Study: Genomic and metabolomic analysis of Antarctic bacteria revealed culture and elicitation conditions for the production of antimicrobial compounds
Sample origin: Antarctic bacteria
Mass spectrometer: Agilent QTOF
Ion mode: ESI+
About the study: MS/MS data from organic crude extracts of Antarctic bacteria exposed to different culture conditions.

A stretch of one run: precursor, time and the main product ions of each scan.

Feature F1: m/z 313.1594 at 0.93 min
<pre>
313.159,100;
181.082,34;
195.096,12;
183.059,9;
95.043,6;
140.071,5;
123.042,5;
182.081,4;
138.064,4;
255.118,3;
137.053,3;
196.129,3;
298.125,2;
139.066,2;
253.141,2;
269.060,2;
257.038,2;
297.178,2;
296.119,2;
254.988,2;
80.018,1;
83.009,1
</pre>

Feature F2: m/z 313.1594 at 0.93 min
<pre>
181.080,100;
95.045,25;
123.039,18;
313.163,18;
182.086,14;
138.063,12;
140.067,12;
183.066,12;
80.020,11;
195.096,10;
255.117,10;
93.067,9;
124.045,6;
155.065,6;
288.009,6;
184.068,6;
83.009,5;
237.100,5;
126.053,5;
196.125,5;
193.036,5;
167.054,4
</pre>

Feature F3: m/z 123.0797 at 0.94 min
<pre>
123.078,100;
95.083,12;
58.062,5;
67.053,5;
107.052,3;
108.053,3;
98.098,3;
83.048,2;
97.063,2;
58.931,2;
96.083,2;
55.931,2;
58.033,2;
84.043,2;
77.037,1;
78.037,1;
94.954,1;
66.998,1;
97.028,1;
79.056,1;
99.023,1;
105.073,1
</pre>

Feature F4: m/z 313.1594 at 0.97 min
<pre>
181.029,100;
138.014,29;
183.013,20;
122.990,17;
255.071,11;
184.013,10;
271.066,10;
195.047,9;
232.998,9;
198.988,9;
283.066,9;
139.016,9;
200.998,8;
82.969,8;
265.053,8;
209.024,7;
155.018,6;
196.047,6;
221.056,5;
185.022,5;
257.074,5;
179.017,5
</pre>

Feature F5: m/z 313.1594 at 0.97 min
<pre>
181.033,100;
183.011,68;
122.991,46;
95.000,30;
79.979,29;
138.013,19;
195.044,12;
184.011,9;
97.020,8;
96.002,8;
123.994,6;
283.071,5;
137.006,5;
257.042,5;
179.917,4;
121.011,4;
255.065,4;
227.037,4;
257.004,3;
222.019,3;
179.942,3;
211.044,3
</pre>

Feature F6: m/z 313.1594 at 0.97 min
<pre>
79.979,100;
164.998,43;
113.911,38;
112.913,35;
122.989,31;
95.997,22;
107.003,21;
106.980,19;
181.026,17;
119.011,17;
128.947,16;
199.037,14;
197.861,14;
154.826,11;
176.906,11;
251.993,11;
126.987,10;
169.021,10;
181.222,9;
139.998,9;
70.017,8;
121.009,6
</pre>

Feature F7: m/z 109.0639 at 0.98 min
<pre>
52.999,100;
79.010,72;
55.014,59;
81.025,56;
68.991,41;
64.997,41;
76.993,37;
67.013,24;
55.894,21;
66.004,19;
72.891,15;
54.979,12;
80.011,12;
78.000,10;
82.894,9;
81.889,9;
73.893,7;
54.001,7;
93.011,6;
93.994,6;
92.987,6;
55.980,5
</pre>

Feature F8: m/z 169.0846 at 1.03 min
<pre>
109.016,100;
123.029,64;
110.018,17;
81.024,14;
141.040,13;
82.029,9;
99.032,7;
79.010,6;
124.039,5;
88.989,5;
95.037,4;
111.026,4;
125.945,4;
127.024,4;
111.996,3;
110.994,3;
132.019,3;
80.012,2;
68.988,2;
86.052,2
</pre>

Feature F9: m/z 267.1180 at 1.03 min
<pre>
209.021,100;
179.049,45;
210.025,33;
191.024,18;
181.059,15;
123.026,13;
237.044,12;
181.028,12;
241.104,12;
205.067,12;
221.067,11;
147.022,10;
232.046,10;
249.064,10;
182.068,10;
165.040,9;
161.042,8;
157.012,8;
213.093,7;
190.981,7;
162.046,7;
193.032,7
</pre>

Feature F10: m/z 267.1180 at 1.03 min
<pre>
209.024,100;
249.054,50;
179.046,47;
221.064,26;
141.037,23;
105.025,22;
161.040,22;
241.083,20;
174.945,16;
121.011,14;
180.060,12;
203.046,10;
187.059,10;
121.059,9;
251.065,9;
210.014,8;
250.051,8;
136.958,7;
167.013,7;
205.017,6;
231.044,6;
183.042,5
</pre>

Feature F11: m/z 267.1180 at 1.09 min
<pre>
209.062,100;
123.029,57;
179.088,36;
181.067,30;
251.117,30;
193.036,18;
125.081,16;
182.072,15;
122.051,14;
121.013,14;
226.127,13;
249.088,13;
179.053,13;
113.047,13;
97.049,12;
221.102,11;
250.131,11;
193.111,10;
252.066,10;
81.017,9;
180.094,9;
95.071,8
</pre>

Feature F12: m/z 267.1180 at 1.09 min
<pre>
209.061,100;
179.091,37;
123.026,32;
223.066,26;
124.026,26;
249.096,24;
128.950,22;
172.070,19;
221.106,19;
205.114,18;
211.072,17;
126.086,16;
101.045,13;
187.093,12;
210.065,12;
199.068,11;
139.977,10;
167.040,9;
177.068,8;
224.082,8;
203.101,8;
166.071,7
</pre>

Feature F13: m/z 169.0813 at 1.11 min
<pre>
123.029,100;
81.025,81;
109.016,49;
110.992,40;
67.011,39;
99.036,26;
79.009,25;
155.012,24;
106.984,16;
122.978,13;
126.982,13;
95.035,12;
83.041,10;
114.998,10;
97.016,9;
150.986,7;
144.904,6;
127.998,5;
69.028,4;
93.024,3
</pre>

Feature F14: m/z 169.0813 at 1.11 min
<pre>
115.003,100;
141.002,15;
55.892,10;
65.991,10;
67.010,10;
116.001,10;
52.999,9;
55.014,8;
88.991,8;
58.028,7;
80.988,7;
71.028,6;
142.009,6;
93.996,6;
108.008,6;
139.993,5;
79.010,5;
122.994,5;
91.004,3;
103.004,3;
78.002,2;
156.033,2
</pre>

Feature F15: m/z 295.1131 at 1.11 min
<pre>
237.053,100;
244.108,77;
261.059,62;
97.015,54;
238.062,48;
152.999,41;
124.971,41;
148.034,39;
249.056,33;
207.044,30;
169.027,26;
122.989,22;
227.034,20;
233.064,19;
125.980,18;
129.007,13
</pre>

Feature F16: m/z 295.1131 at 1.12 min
<pre>
52.997,100;
149.080,78;
114.946,76;
83.038,75;
76.998,69;
108.942,65;
93.021,64;
110.998,63;
67.010,61;
105.019,48;
250.055,47;
144.946,44;
207.038,43;
197.044,31;
169.023,23;
173.044,22;
69.025,22;
235.022,21;
195.032,20;
133.007,19;
155.064,18;
119.037,17
</pre>

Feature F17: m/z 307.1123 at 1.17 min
<pre>
104.054,100;
96.978,83;
86.996,78;
187.058,66;
65.991,59;
107.009,57;
187.083,51;
136.928,49;
174.959,42;
140.909,38;
60.038,38;
56.019,35;
156.038,34;
91.004,27;
163.025,25;
194.019,25;
159.999,22;
214.037,21;
186.034,20;
230.864,18;
192.085,17;
92.976,16
</pre>

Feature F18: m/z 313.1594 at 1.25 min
<pre>
181.030,100;
183.008,86;
95.000,53;
255.065,52;
137.002,35;
138.013,34;
195.043,33;
182.031,29;
122.991,21;
255.099,19;
184.013,17;
79.978,16;
283.056,11;
122.014,10;
115.027,8;
124.969,7;
91.007,6;
208.041,6;
111.027,5;
207.044,5;
256.071,5;
141.003,5
</pre>

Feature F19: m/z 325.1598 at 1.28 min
<pre>
193.031,100;
181.028,79;
213.058,50;
195.041,33;
98.994,29;
121.049,29;
122.997,29;
237.085,29;
309.128,27;
255.068,27;
309.103,27;
207.083,26;
307.098,25;
137.004,24;
267.027,22;
115.023,20;
86.049,20;
207.044,20;
271.052,19;
94.999,19;
261.132,18;
185.021,17
</pre>

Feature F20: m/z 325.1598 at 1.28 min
<pre>
81.025,100;
93.021,93;
97.019,86;
69.025,74;
133.011,68;
182.016,63;
109.011,55;
142.028,52;
139.928,47;
213.057,41;
208.973,41;
143.998,40;
209.028,38;
150.931,36;
55.014,34;
154.925,34;
305.264,31;
72.893,30;
56.991,26;
125.019,25;
150.957,25;
254.077,25
</pre>

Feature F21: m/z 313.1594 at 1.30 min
<pre>
181.028,100;
183.006,66;
138.015,34;
196.042,19;
122.994,19;
79.978,19;
95.001,18;
97.015,18;
110.996,13;
283.061,12;
195.052,11;
208.053,10;
84.984,10;
120.001,10;
155.013,9;
163.056,9;
178.029,8;
125.006,8;
255.072,8;
184.011,7;
124.972,7;
121.012,7
</pre>

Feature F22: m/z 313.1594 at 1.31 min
<pre>
109.014,100;
134.042,88;
195.039,81;
81.025,71;
94.977,61;
165.001,58;
98.991,56;
132.029,53;
209.002,40;
272.039,39;
168.011,37;
94.998,36;
55.014,35;
162.056,34;
183.009,32;
124.969,30;
123.036,28;
155.033,23;
122.987,15;
69.028,13;
71.007,11;
162.035,5
</pre>

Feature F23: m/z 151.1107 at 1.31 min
<pre>
79.008,100;
81.026,97;
105.019,63;
67.010,60;
55.013,43;
109.016,40;
95.038,38;
69.027,31;
93.025,25;
57.027,22;
82.024,22;
109.048,20;
70.018,20;
108.046,17;
68.989,15;
71.028,15;
123.066,14;
58.022,14;
123.031,13;
80.971,13;
80.013,12;
95.009,12
</pre>

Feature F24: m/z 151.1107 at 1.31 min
<pre>
55.013,100;
79.010,94;
76.992,80;
91.010,55;
50.983,54;
64.997,48;
78.000,41;
115.000,32;
52.997,31;
93.021,29;
81.024,29;
66.004,26;
67.012,24;
90.001,22;
82.028,21;
68.951,20;
108.003,17;
56.009,15;
80.018,15;
119.993,13;
104.010,12;
106.997,12
</pre>

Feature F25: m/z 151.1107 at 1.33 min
<pre>
107.033,100;
123.067,98;
109.016,94;
68.991,83;
81.024,68;
94.999,66;
109.052,65;
111.033,55;
121.011,53;
83.003,52;
136.020,45;
137.038,42;
76.994,42;
136.035,41;
56.993,39;
125.009,39;
135.007,39;
91.012,36;
124.071,36;
96.947,35;
110.976,34;
105.023,34
</pre>

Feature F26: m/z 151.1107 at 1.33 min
<pre>
55.014,100;
52.998,95;
64.996,75;
81.021,68;
76.994,64;
91.006,62;
79.006,39;
77.996,31;
117.020,25;
55.982,24;
106.998,24;
66.001,23;
106.017,21;
50.984,20;
67.009,20;
94.017,19;
66.975,16;
77.987,16;
95.022,15;
116.013,15;
103.004,11;
55.893,11
</pre>

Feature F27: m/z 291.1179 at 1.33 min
<pre>
203.049,100;
101.002,58;
235.072,54;
215.061,50;
187.050,43;
189.070,43;
245.064,41;
235.035,40;
193.075,40;
123.028,40;
195.028,38;
97.015,38;
171.060,38;
277.086,36;
273.056,34;
265.024,30;
236.131,29;
233.095,29;
125.031,28;
111.031,27;
183.069,26;
123.039,24
</pre>

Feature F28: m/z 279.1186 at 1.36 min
<pre>
223.072,100;
191.050,79;
221.063,63;
233.058,63;
122.987,32;
105.022,31;
125.007,30;
159.063,28;
146.048,25;
177.042,25;
222.069,24;
224.053,24;
234.060,23;
163.017,23;
127.003,21;
261.053,21;
119.029,19;
157.049,19;
110.994,19;
123.031,19;
175.056,18;
264.067,17
</pre>

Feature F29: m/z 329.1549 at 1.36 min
<pre>
79.978,100;
274.900,99;
169.027,91;
297.119,87;
139.025,80;
179.008,69;
195.081,69;
168.013,65;
271.111,62;
225.995,62;
255.060,62;
137.005,54;
138.007,54;
221.064,53;
191.094,50;
274.079,49;
237.085,46;
122.990,41;
216.041,39;
311.011,37;
225.053,35;
247.038,35
</pre>

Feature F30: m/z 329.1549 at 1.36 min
<pre>
183.007,100;
137.005,55;
197.021,52;
255.063,39;
181.025,37;
94.996,30;
197.057,26;
179.045,23;
207.038,21;
150.979,21;
177.070,19;
126.986,19;
124.969,18;
122.994,18;
57.029,17;
257.073,16;
135.999,15;
146.986,14;
158.950,14;
214.924,13;
238.066,12;
270.073,11
</pre>

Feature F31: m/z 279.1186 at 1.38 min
<pre>
223.077,100;
165.034,91;
221.062,46;
233.068,38;
224.075,23;
173.036,19;
191.053,18;
219.076,16;
107.001,16;
124.027,16;
109.018,16;
151.029,15;
260.038,15;
188.997,15;
161.080,14;
138.984,14;
233.094,13;
95.035,13;
112.973,13;
206.987,12;
164.944,12;
246.098,12
</pre>

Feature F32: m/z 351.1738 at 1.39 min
<pre>
124.973,100;
109.014,97;
235.074,91;
293.080,90;
122.990,81;
223.082,77;
97.019,71;
291.063,70;
263.075,68;
295.129,63;
335.094,63;
179.011,62;
209.028,61;
275.059,60;
205.023,59;
207.049,54;
295.097,53;
95.035,52;
113.007,52;
213.025,48;
111.028,47;
281.052,45
</pre>

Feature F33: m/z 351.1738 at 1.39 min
<pre>
93.022,100;
221.067,67;
95.000,60;
169.022,59;
123.028,49;
110.997,49;
293.083,48;
295.087,45;
170.030,45;
97.015,42;
237.085,41;
122.990,41;
172.031,39;
148.031,35;
81.021,34;
198.860,31;
172.044,31;
277.093,30;
106.996,29;
135.029,28;
284.005,28;
105.023,27
</pre>

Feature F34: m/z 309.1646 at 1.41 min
<pre>
251.068,100;
291.101,70;
263.103,63;
197.089,55;
222.098,45;
122.990,44;
221.091,38;
169.033,36;
251.100,35;
293.115,35;
293.032,34;
125.008,31;
163.053,30;
267.064,28;
109.015,27;
189.065,26;
193.068,26;
205.065,25;
225.038,23;
123.030,22;
193.980,21;
288.092,20
</pre>

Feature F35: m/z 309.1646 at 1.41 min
<pre>
251.071,100;
221.096,95;
263.107,56;
233.057,53;
58.024,39;
222.100,36;
291.106,26;
81.024,22;
247.112,21;
223.107,21;
234.060,20;
253.086,20;
158.053,19;
253.045,18;
252.074,17;
257.091,17;
249.058,17;
125.006,16;
83.037,15;
163.057,15;
161.077,15;
153.006,14
</pre>

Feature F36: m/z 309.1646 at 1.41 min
<pre>
83.999,100;
58.023,68;
119.034,63;
59.027,48;
147.059,37;
50.985,34;
122.991,32;
105.018,29;
263.040,25;
205.062,25;
85.001,25;
124.031,23;
71.007,21;
235.040,21;
196.074,20;
97.053,19;
69.029,19;
111.032,19;
83.004,16;
254.132,16;
133.050,16;
117.012,15
</pre>

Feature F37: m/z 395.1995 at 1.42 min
<pre>
223.039,100;
125.012,76;
181.027,69;
138.007,48;
234.087,46;
349.159,45;
185.059,44;
162.959,42;
191.011,41;
289.121,41;
380.177,39;
113.010,39;
164.036,39;
237.050,36;
379.084,35;
263.074,34;
197.021,33;
285.066,32;
182.003,32;
295.095,31;
67.010,31;
323.070,30
</pre>

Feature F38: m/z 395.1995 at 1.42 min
<pre>
223.041,100;
307.130,61;
122.989,49;
124.974,44;
237.055,43;
337.135,37;
251.072,37;
307.102,33;
209.025,31;
179.054,31;
181.030,28;
307.060,25;
255.029,25;
193.026,24;
237.109,21;
293.041,21;
155.010,20;
281.077,19;
201.020,19;
378.108,18;
293.119,18;
193.070,17
</pre>

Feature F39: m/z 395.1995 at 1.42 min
<pre>
251.068,100;
123.029,41;
309.106,41;
279.061,34;
97.016,34;
105.019,33;
193.030,32;
122.989,31;
206.059,30;
279.096,30;
107.035,27;
145.047,27;
181.028,26;
307.138,24;
137.012,24;
122.017,23;
223.046,23;
119.033,23;
117.019,23;
275.117,22;
290.133,22;
159.059,22
</pre>

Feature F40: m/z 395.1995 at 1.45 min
<pre>
267.062,100;
122.990,100;
225.060,78;
237.052,77;
309.110,72;
181.012,66;
237.089,65;
139.057,61;
281.079,60;
121.014,58;
193.027,57;
170.062,56;
253.083,54;
165.036,53;
265.075,50;
211.043,49;
309.068,49;
335.098,48;
123.028,47;
178.074,44;
97.018,42;
223.037,42
</pre>

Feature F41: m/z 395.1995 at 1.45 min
<pre>
307.131,100;
337.149,80;
209.023,80;
223.039,70;
181.026,63;
307.095,52;
253.086,49;
193.030,48;
251.066,47;
237.049,40;
336.132,39;
124.973,37;
195.042,35;
191.012,35;
55.012,34;
225.048,32;
123.029,32;
143.049,30;
352.099,30;
321.118,30;
111.027,27;
138.011,26
</pre>

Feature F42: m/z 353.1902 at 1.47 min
<pre>
181.027,100;
122.991,48;
137.006,25;
195.046,24;
182.034,21;
295.102,21;
139.019,16;
139.061,13;
121.014,13;
109.013,13;
295.140,12;
235.072,11;
255.042,10;
197.046,10;
196.049,9;
115.029,9;
273.113,9;
107.042,8;
278.004,8;
272.114,8;
177.070,7;
113.014,7
</pre>

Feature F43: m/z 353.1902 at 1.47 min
<pre>
56.993,100;
120.032,77;
115.022,70;
93.021,64;
148.951,60;
57.030,54;
122.991,51;
105.965,50;
148.033,48;
281.100,45;
55.012,45;
94.999,44;
181.030,42;
79.979,42;
198.008,41;
137.044,41;
154.923,40;
182.030,39;
221.066,36;
226.076,36;
186.048,36;
81.022,34
</pre>

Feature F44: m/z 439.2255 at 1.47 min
<pre>
281.079,100;
251.069,94;
267.060,93;
191.009,76;
381.127,69;
122.991,58;
111.028,58;
220.075,51;
269.001,48;
335.120,43;
181.026,42;
283.073,41;
319.115,39;
381.158,39;
137.002,36;
209.014,33;
393.161,33;
277.100,32;
383.186,31;
151.016,31;
383.126,30;
327.107,30
</pre>

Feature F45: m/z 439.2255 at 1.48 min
<pre>
122.991,100;
253.079,79;
237.054,61;
241.045,49;
115.023,47;
295.093,47;
98.994,45;
123.990,41;
209.027,41;
110.953,36;
124.995,34;
177.994,33;
89.013,31;
93.021,31;
381.171,30;
190.993,28;
353.176,28;
274.159,28;
147.067,28;
279.048,27;
251.027,26;
331.126,25
</pre>

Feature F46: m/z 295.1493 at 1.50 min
<pre>
122.992,100;
181.032,77;
137.004,64;
237.054,49;
81.024,47;
165.037,41;
165.000,34;
138.012,27;
269.075,27;
229.040,26;
195.051,25;
190.963,24;
113.011,24;
223.080,23;
238.092,23;
67.009,23;
233.096,22;
109.050,21;
107.039,21;
183.006,18;
209.021,18;
98.994,17
</pre>

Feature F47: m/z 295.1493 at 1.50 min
<pre>
94.025,100;
103.005,93;
80.015,88;
150.924,87;
109.013,76;
93.022,70;
179.026,67;
127.027,60;
91.010,60;
138.040,59;
142.025,57;
84.978,54;
68.990,51;
168.045,49;
55.014,49;
133.995,47;
210.050,44;
112.919,44;
122.993,43;
160.067,42;
139.017,42;
145.046,42
</pre>

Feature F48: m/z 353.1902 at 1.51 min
<pre>
59.007,100;
169.021,70;
68.999,63;
83.041,61;
125.010,61;
181.031,59;
124.969,59;
68.987,49;
217.072,47;
67.013,47;
122.990,45;
165.037,42;
123.993,40;
193.027,40;
123.028,40;
93.020,39;
81.021,39;
97.012,38;
209.057,38;
71.004,34;
153.002,32;
188.018,32
</pre>

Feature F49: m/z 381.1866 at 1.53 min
<pre>
151.054,100;
193.062,98;
223.036,93;
124.033,75;
137.003,59;
209.020,59;
281.081,53;
281.127,52;
267.058,47;
347.086,44;
121.011,43;
363.115,43;
277.078,41;
157.041,40;
365.169,40;
239.068,40;
195.049,39;
266.095,39;
309.094,38;
97.017,38;
179.049,37;
253.094,36
</pre>

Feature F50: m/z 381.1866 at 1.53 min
<pre>
181.028,100;
193.030,78;
223.037,60;
195.041,60;
267.068,57;
251.068,47;
307.100,46;
137.005,43;
223.075,41;
183.011,32;
209.020,31;
265.088,31;
305.119,31;
365.139,31;
137.047,27;
365.190,26;
122.994,26;
211.035,25;
70.021,25;
224.042,25;
84.978,25;
137.078,24
</pre>

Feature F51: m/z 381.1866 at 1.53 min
<pre>
80.984,100;
97.014,71;
123.037,53;
125.042,51;
67.013,47;
212.095,44;
110.991,43;
57.028,42;
222.021,41;
181.026,40;
55.013,39;
83.043,39;
79.976,32;
323.135,32;
213.002,31;
194.010,30;
327.804,30;
76.991,29;
108.921,29;
191.052,28;
122.992,27;
209.019,27
</pre>

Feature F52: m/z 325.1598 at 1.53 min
<pre>
309.094,100;
97.014,83;
148.068,80;
137.043,76;
139.024,75;
183.005,74;
251.103,71;
171.057,70;
95.036,68;
307.133,68;
309.039,58;
207.042,56;
255.961,55;
209.028,53;
308.024,52;
208.089,50;
197.051,48;
221.017,47;
232.977,44;
123.032,42;
197.079,41;
197.031,40
</pre>

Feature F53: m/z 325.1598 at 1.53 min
<pre>
193.030,100;
183.006,58;
197.061,41;
302.123,36;
237.054,35;
239.081,31;
164.996,30;
122.989,28;
69.024,28;
181.028,26;
101.016,26;
139.022,26;
251.066,25;
109.014,25;
71.002,24;
116.034,23;
123.063,23;
164.022,23;
181.045,22;
210.025,22;
81.023,21;
307.127,21
</pre>

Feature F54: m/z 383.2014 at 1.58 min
<pre>
122.991,100;
183.006,77;
181.031,53;
137.004,51;
197.025,34;
98.994,33;
267.068,32;
295.096,31;
94.998,29;
195.044,24;
165.038,22;
139.021,22;
251.070,21;
235.114,20;
179.054,20;
167.055,18;
123.030,18;
253.077,17;
309.111,17;
211.042,16;
266.093,16;
191.930,15
</pre>

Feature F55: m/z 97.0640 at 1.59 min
<pre>
68.987,100;
50.984,42;
53.001,41;
54.980,34;
81.991,30;
54.001,26;
64.928,13;
68.003,3
</pre>

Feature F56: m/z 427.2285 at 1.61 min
<pre>
122.990,100;
195.045,76;
183.008,69;
181.029,69;
295.097,66;
255.064,66;
137.004,31;
99.033,28;
197.025,27;
253.084,25;
68.990,24;
138.014,24;
139.022,23;
213.049,23;
297.113,21;
237.058,19;
179.048,18;
140.998,18;
255.110,17;
227.030,17;
180.061,16;
239.065,16
</pre>

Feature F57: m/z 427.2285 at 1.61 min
<pre>
122.991,100;
137.005,21;
69.991,20;
121.011,19;
127.003,19;
255.061,18;
128.053,14;
79.977,13;
181.030,12;
56.993,11;
107.042,11;
179.049,11;
226.025,10;
231.080,9;
60.000,9;
81.022,9;
240.068,9;
93.021,9;
179.011,9;
113.009,9;
94.998,9;
138.014,8
</pre>

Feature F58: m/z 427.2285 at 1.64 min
<pre>
122.991,100;
255.065,56;
269.079,53;
181.028,52;
179.048,50;
223.035,40;
113.012,36;
137.006,35;
195.043,35;
285.120,34;
249.093,33;
367.188,28;
197.023,27;
295.094,27;
211.038,27;
369.167,26;
183.013,26;
309.148,25;
217.074,24;
97.016,23;
185.060,23;
182.029,22
</pre>

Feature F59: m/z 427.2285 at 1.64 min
<pre>
122.990,100;
79.978,50;
133.050,49;
123.995,45;
253.088,42;
149.005,41;
369.173,40;
81.023,39;
123.031,39;
181.030,33;
223.073,30;
167.024,27;
106.993,27;
371.190,27;
107.035,27;
317.036,26;
197.065,26;
202.037,26;
68.988,26;
80.986,25;
159.071,25;
64.935,24
</pre>

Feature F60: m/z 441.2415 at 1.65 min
<pre>
59.019,100;
169.029,79;
181.027,75;
155.012,66;
107.036,65;
97.015,60;
83.002,60;
122.993,57;
59.008,53;
179.050,52;
366.181,50;
147.026,45;
79.977,45;
251.072,44;
253.077,44;
309.113,43;
122.052,42;
93.022,42;
110.990,41;
219.043,40;
195.009,39;
80.990,39
</pre>

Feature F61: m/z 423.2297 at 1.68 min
<pre>
59.007,100;
122.991,61;
119.034,49;
79.976,45;
121.012,40;
95.035,33;
111.030,27;
367.148,26;
277.082,23;
365.139,22;
251.022,21;
193.030,21;
121.052,21;
211.043,21;
91.007,21;
251.070,19;
109.013,18;
366.151,18;
181.025,18;
99.029,18;
365.174,18;
56.994,17
</pre>

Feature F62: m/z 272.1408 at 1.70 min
<pre>
215.054,100;
239.082,78;
149.075,74;
99.029,63;
123.028,62;
201.079,62;
163.053,55;
257.062,49;
101.010,49;
131.031,47;
119.033,47;
257.100,46;
81.023,41;
175.092,40;
231.080,39;
135.028,37;
110.016,37;
254.101,33;
95.000,33;
171.061,32;
256.118,31;
193.069,30
</pre>

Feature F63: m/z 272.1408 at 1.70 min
<pre>
199.091,100;
55.016,86;
161.040,82;
117.020,80;
147.063,69;
80.985,65;
72.037,65;
133.047,56;
123.029,52;
203.023,51;
107.033,50;
164.085,49;
111.067,48;
93.023,47;
198.056,47;
166.024,45;
185.038,45;
120.036,45;
56.993,44;
84.981,44;
229.066,43;
184.022,43
</pre>
